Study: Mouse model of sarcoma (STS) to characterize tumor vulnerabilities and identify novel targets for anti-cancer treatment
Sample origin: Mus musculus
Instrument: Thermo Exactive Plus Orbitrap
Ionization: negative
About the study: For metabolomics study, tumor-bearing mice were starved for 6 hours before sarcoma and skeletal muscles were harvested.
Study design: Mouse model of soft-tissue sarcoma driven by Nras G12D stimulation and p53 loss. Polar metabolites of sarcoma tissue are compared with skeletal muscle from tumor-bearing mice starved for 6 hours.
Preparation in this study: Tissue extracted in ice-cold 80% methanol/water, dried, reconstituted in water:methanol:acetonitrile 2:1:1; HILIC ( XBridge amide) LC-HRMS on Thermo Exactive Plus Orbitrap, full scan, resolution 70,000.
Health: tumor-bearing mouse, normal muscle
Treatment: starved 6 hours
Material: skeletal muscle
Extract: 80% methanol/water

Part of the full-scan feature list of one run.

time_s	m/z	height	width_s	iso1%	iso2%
124	113.036	9.9e3	11	-	-
125	415.307	7.6e4	15	26	-
125	89.016	6.6e4	6	-	-
125	302.257	2.0e4	10	-	-
125	391.263	1.9e4	12	-	-
125	263.041	1.9e4	9	-	-
125	293.081	1.7e4	15	-	-
125	206.822	1.4e4	7	-	-
125	174.013	1.3e4	11	-	-
125	210.842	1.1e4	15	-	-
127	205.035	1.1e5	13	-	-
127	138.875	8.1e4	16	-	-
127	136.878	7.2e4	16	-	-
127	242.016	5.6e4	13	-	-
127	365.247	4.3e4	12	-	-
127	204.825	2.6e4	10	-	-
127	268.031	2.3e4	20	-	-
127	167.018	1.9e4	22	-	-
127	264.781	1.8e4	15	-	-
127	99.045	1.6e4	11	-	-
128	148.864	1.1e5	16	-	-
128	198.925	8.4e4	18	-	-
128	186.046	7.0e4	20	-	-
128	79.957	3.0e4	7	-	-
128	152.884	2.4e4	26	-	-
128	232.119	1.9e4	15	-	-
128	202.828	1.8e4	16	-	-
128	226.969	1.6e4	12	-	-
128	150.861	1.5e4	11	-	-
128	180.932	1.2e4	16	-	-
128	159.030	1.2e4	12	-	-
129	221.012	3.4e5	17	6	-
129	182.947	1.2e5	20	14	71
129	134.884	7.9e4	20	-	-
129	178.000	6.1e4	32	-	-
129	312.026	2.9e4	7	-	-
129	182.937	2.8e4	9	-	-
129	186.942	2.6e4	17	-	-
129	188.045	2.3e4	17	-	-
129	367.244	1.8e4	7	-	-
